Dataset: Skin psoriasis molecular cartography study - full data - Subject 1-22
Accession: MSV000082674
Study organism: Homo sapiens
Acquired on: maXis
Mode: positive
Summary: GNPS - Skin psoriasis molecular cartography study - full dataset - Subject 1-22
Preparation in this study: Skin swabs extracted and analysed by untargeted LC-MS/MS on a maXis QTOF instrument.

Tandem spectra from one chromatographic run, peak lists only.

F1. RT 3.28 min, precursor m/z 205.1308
[
76.076 = 90%
141.088 = 80%
145.932 = 100%
173.952 = 59%
178.121 = 79%
]

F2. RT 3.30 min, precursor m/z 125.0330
[
99.032 = 64%
108.001 = 51%
125.033 = 100%
]

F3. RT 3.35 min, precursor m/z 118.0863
[
117.642 = 25%
117.845 = 16%
117.957 = 47%
118.087 = 100%
]

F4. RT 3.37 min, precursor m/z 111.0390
[
87.005 = 100%
88.025 = 81%
96.011 = 52%
99.015 = 54%
105.018 = 56%
109.049 = 53%
]

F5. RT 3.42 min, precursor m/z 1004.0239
[
221.117 = 5%
240.195 = 5%
259.132 = 27%
313.088 = 36%
392.983 = 24%
408.872 = 14%
421.245 = 38%
430.900 = 42%
494.991 = 19%
594.660 = 34%
642.714 = 28%
668.134 = 25%
720.166 = 41%
724.664 = 34%
733.785 = 29%
801.314 = 14%
843.561 = 20%
874.781 = 35%
888.676 = 45%
895.760 = 22%
921.996 = 26%
944.002 = 100%
944.981 = 25%
945.066 = 24%
972.724 = 18%
975.168 = 27%
976.118 = 19%
]

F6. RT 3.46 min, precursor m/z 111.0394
[
87.078 = 38%
88.025 = 100%
99.011 = 81%
]

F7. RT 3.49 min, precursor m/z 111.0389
[
87.000 = 96%
88.023 = 84%
92.119 = 42%
97.025 = 96%
100.030 = 91%
106.006 = 9%
108.017 = 72%
109.028 = 100%
]

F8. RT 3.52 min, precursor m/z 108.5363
[
87.004 = 26%
97.513 = 32%
97.739 = 13%
97.995 = 9%
98.513 = 100%
106.514 = 35%
]

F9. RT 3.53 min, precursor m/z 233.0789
[
117.061 = 19%
125.094 = 23%
172.140 = 20%
173.075 = 13%
176.022 = 16%
190.032 = 14%
192.015 = 13%
197.034 = 15%
197.120 = 15%
208.986 = 14%
210.145 = 29%
210.970 = 18%
215.137 = 18%
216.855 = 12%
217.157 = 8%
233.081 = 100%
]

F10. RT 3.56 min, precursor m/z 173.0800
[
116.058 = 38%
126.958 = 42%
142.098 = 49%
155.076 = 54%
155.141 = 29%
156.969 = 46%
157.086 = 44%
163.966 = 12%
166.071 = 5%
173.079 = 100%
]

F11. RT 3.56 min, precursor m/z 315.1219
[
132.990 = 13%
149.061 = 100%
149.138 = 5%
153.053 = 24%
202.100 = 24%
203.079 = 20%
257.114 = 25%
263.196 = 19%
272.248 = 24%
274.922 = 24%
297.189 = 28%
]

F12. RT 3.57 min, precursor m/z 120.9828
[
79.022 = 52%
84.957 = 35%
88.025 = 37%
97.030 = 100%
102.016 = 17%
111.039 = 38%
]
